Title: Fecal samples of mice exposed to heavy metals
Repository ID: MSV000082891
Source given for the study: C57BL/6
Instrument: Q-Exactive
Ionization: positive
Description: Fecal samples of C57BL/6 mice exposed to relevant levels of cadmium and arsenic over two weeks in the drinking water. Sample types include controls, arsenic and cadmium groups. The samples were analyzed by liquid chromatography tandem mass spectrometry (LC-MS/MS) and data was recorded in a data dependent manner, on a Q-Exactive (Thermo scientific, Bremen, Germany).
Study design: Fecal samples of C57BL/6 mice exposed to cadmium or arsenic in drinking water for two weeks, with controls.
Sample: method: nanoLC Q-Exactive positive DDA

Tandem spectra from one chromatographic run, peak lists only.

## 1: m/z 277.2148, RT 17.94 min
277.2137 65
123.0810 100
79.0546 5
59.9981 3
59.0650 4

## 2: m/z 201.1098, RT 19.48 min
201.1110 100
183.1020 8
137.0964 8
112.1209 9
111.1178 9
111.0441 8
109.1016 6
101.0601 8
70.0740 12
69.0708 13

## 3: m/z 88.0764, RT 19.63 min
88.0765 100
72.0453 77
66.6129 7
59.6908 5
59.3972 6

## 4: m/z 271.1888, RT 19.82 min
271.1892 100
135.1174 6
123.1176 8
111.1179 6
109.1017 9
95.0863 12
83.0865 10
81.0708 6
71.0865 7
69.0710 7
